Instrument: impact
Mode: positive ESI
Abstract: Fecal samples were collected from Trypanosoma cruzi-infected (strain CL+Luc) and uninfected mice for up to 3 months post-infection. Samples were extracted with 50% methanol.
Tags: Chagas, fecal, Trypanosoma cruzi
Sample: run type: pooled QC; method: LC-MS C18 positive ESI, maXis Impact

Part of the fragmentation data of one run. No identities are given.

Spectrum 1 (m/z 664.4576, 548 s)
# MZ,Relative intensity
99.0844,45
115.0775,40
117.0937,100
133.0887,85
157.1237,34
175.1368,47
233.1783,42
349.1812,39
389.2485,45
447.2949,44
609.4136,41
661.4224,60
661.7521,66
662.0846,34

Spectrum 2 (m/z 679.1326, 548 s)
# MZ,Relative intensity
87.0472,51
89.0649,41
115.0799,50
117.0941,100
133.0883,67
157.1262,39
175.1338,85
177.1149,53
188.1069,40
233.1759,69
447.2957,60
505.3376,42
563.3737,42
677.4255,81

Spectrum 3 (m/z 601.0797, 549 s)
# MZ,Relative intensity
99.0852,42
117.0933,100
133.0883,54
157.1068,58
233.1831,44
380.2505,42
389.2504,63
396.2393,38
429.2853,46
447.2950,55
483.2874,40
505.3351,46
512.3271,40
512.8235,45

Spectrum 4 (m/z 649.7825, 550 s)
# MZ,Relative intensity
89.0630,53
99.0857,32
108.0901,50
117.0939,100
157.1257,41
175.1352,71
177.1171,31
233.1749,34
389.2519,33
391.2315,31
407.1882,30
447.2911,46
646.7381,35
647.0779,40

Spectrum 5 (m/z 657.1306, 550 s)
# MZ,Relative intensity
99.0838,9
115.0792,11
117.0948,20
133.0880,10
157.1257,12
175.1360,17
177.1162,9
505.3258,9
654.0892,73
654.1716,15
654.4241,100
654.7589,61
655.0896,30
655.4233,20

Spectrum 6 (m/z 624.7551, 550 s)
# MZ,Relative intensity
115.0766,2
117.0945,5
223.0655,3
299.0650,3
355.0726,3
393.9740,4
475.9989,2
477.9880,4
540.0068,9
558.0188,4
621.4186,2
622.0303,100
623.0339,14

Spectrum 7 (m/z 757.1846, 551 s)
# MZ,Relative intensity
87.0481,40
99.0833,52
115.0773,34
117.0945,100
133.0903,79
157.1236,33
166.0936,57
175.1340,50
697.4616,37
702.7916,37
703.1219,45
742.1582,31
754.0204,30
755.4868,34

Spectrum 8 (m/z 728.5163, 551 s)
# MZ,Relative intensity
99.0840,38
108.0897,30
115.0787,49
117.0944,100
157.1264,40
175.1358,51
186.1269,22
233.1767,31
389.2523,56
447.2959,51
505.3382,52
563.3773,34
621.4209,27
679.4618,28

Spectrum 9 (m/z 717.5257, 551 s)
# MZ,Relative intensity
115.0788,33
117.0939,100
157.1092,32
175.1357,80
313.2007,32
331.2096,28
389.2512,85
447.2944,90
505.3365,64
563.3735,89
621.4166,67
664.1065,28
664.4368,44
679.4631,50

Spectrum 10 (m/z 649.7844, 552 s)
# MZ,Relative intensity
87.0483,27
99.0850,31
115.0776,40
117.0942,100
133.0903,25
157.1242,28
175.1365,42
233.1787,30
313.2002,26
389.2503,27
437.2360,32
563.3771,25
647.4331,37
648.1926,25

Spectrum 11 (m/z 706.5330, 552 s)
# MZ,Relative intensity
87.0484,21
99.0839,18
115.0789,20
117.0935,40
157.1259,15
175.1365,47
233.1779,18
649.4349,32
649.7675,21
702.7841,30
703.1200,100
703.4542,86
703.7941,36
704.1208,15

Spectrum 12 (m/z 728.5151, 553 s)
# MZ,Relative intensity
87.0487,36
99.0838,41
108.0890,33
115.0788,34
117.0940,100
157.1248,43
175.1359,56
233.1770,52
389.2540,72
447.2938,42
505.3340,69
621.4113,33
679.4589,50
726.7944,50

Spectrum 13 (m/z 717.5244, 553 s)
# MZ,Relative intensity
99.0841,36
117.0942,100
157.1071,30
175.1352,65
233.1755,37
389.2524,87
390.2536,30
447.2960,97
505.3352,70
563.3779,63
621.4167,55
664.1022,32
713.8032,53
714.1382,44

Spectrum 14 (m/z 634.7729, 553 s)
# MZ,Relative intensity
87.0490,38
99.0846,43
108.0893,41
117.0942,76
133.0889,41
157.1249,44
233.1771,51
389.2499,44
563.3774,35
631.9083,75
632.1622,98
632.4087,100
632.6609,49
633.1491,43

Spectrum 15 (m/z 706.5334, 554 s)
# MZ,Relative intensity
87.0475,33
99.0844,31
115.0777,43
117.0940,76
133.0883,28
157.1253,43
175.1367,41
233.1785,36
649.4327,46
649.7648,41
702.7885,36
703.1209,100
703.4543,85
703.7878,50

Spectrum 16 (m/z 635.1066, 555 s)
# MZ,Relative intensity
87.0477,49
99.0843,44
115.0786,42
117.0944,82
133.0901,43
157.1242,37
175.1347,100
389.2497,55
447.2967,64
505.3348,46
632.1589,94
632.4077,47
632.6614,36
632.9077,36

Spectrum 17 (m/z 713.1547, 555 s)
# MZ,Relative intensity
87.0470,27
115.0781,35
117.0943,100
133.0886,46
175.1359,68
177.1160,41
389.2532,44
447.2939,48
505.3415,35
563.3792,29
621.4209,47
653.7784,33
659.0901,28
679.4598,34

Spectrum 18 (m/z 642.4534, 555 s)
# MZ,Relative intensity
117.0939,85
133.0879,32
175.1353,49
389.2546,50
393.2068,27
447.2925,71
505.3380,47
563.3756,29
620.4134,46
621.4230,46
639.4111,75
639.7488,100
640.0849,85
640.4154,55

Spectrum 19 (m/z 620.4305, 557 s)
# MZ,Relative intensity
87.0483,52
117.0948,48
133.0907,36
157.1247,43
175.1360,48
349.1865,51
389.2547,41
447.2879,37
477.9868,41
505.3420,46
540.0081,100
558.0176,38
563.3786,34
581.3481,47

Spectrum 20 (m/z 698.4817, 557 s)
# MZ,Relative intensity
87.0487,31
115.0788,36
117.0939,75
133.0885,59
175.1372,35
177.1159,31
695.4550,41
695.7288,34
695.7740,35
695.9678,80
696.2210,99
696.4733,100
696.7208,54
696.9746,29

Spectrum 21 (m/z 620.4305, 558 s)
# MZ,Relative intensity
117.0941,70
175.1342,49
177.1145,29
313.2024,47
389.2536,58
393.9717,28
447.2907,56
455.9854,32
475.9909,28
477.9935,45
505.3394,30
540.0101,100
558.0120,39
581.3541,30

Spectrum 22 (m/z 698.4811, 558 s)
# MZ,Relative intensity
87.0487,27
99.0848,25
117.0939,39
133.0878,43
175.1354,25
177.1168,25
233.1764,26
491.3115,22
695.4528,40
695.7229,32
695.9723,54
696.2158,86
696.4639,100
696.7334,38

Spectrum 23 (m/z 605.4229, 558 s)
# MZ,Relative intensity
99.0841,44
117.0953,100
133.0886,54
157.1253,53
175.1345,95
305.1601,64
331.2117,58
389.2518,91
421.2381,56
447.2972,73
505.3400,68
537.3314,45
595.3687,53
603.3973,72

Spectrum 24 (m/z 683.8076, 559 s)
# MZ,Relative intensity
87.0475,39
99.0845,39
117.0933,100
133.0888,49
137.1110,31
157.1254,55
175.1378,61
177.1144,66
447.3008,34
468.3003,33
629.1016,40
629.4199,33
680.7548,40
681.4316,41

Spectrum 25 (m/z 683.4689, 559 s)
# MZ,Relative intensity
89.0643,39
99.0836,52
108.0894,32
115.0766,38
117.0945,100
133.0887,37
175.1349,66
177.1152,46
447.2930,59
505.3380,36
629.4122,42
680.7700,31
681.0883,31
681.4404,59

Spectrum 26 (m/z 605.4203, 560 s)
# MZ,Relative intensity
87.0499,45
115.0806,46
117.0941,70
133.0904,59
157.1267,47
175.1365,68
331.2107,41
363.2029,43
389.2532,80
447.2912,100
505.3301,47
537.3231,46
595.3716,45
603.4050,72

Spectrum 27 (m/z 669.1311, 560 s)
# MZ,Relative intensity
87.0480,84
99.0854,37
115.0781,53
117.0938,100
133.0893,66
144.0802,50
175.1348,44
233.1777,35
405.2449,31
447.2950,35
666.0896,51
666.4244,54
666.7552,51
667.4244,63

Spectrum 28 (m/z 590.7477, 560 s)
# MZ,Relative intensity
87.0490,45
108.0905,37
115.0769,54
117.0945,83
175.1370,45
389.2503,56
435.2562,39
447.2933,63
493.2973,43
505.3353,38
551.3392,37
587.8806,92
588.1254,100
588.3816,36

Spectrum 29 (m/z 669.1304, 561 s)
# MZ,Relative intensity
87.0477,54
89.0646,46
115.0789,40
117.0951,100
133.0883,68
157.1244,47
175.1363,83
361.2218,42
405.2462,44
447.2823,46
505.3384,47
666.0822,54
666.4506,62
666.7055,40

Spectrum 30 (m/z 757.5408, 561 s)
# MZ,Relative intensity
115.0794,38
117.0949,100
133.0896,34
157.1245,40
175.1355,86
233.1763,43
389.2513,48
447.2895,70
505.3292,43
563.3772,42
679.4565,38
698.1262,45
698.4570,54
698.7977,43
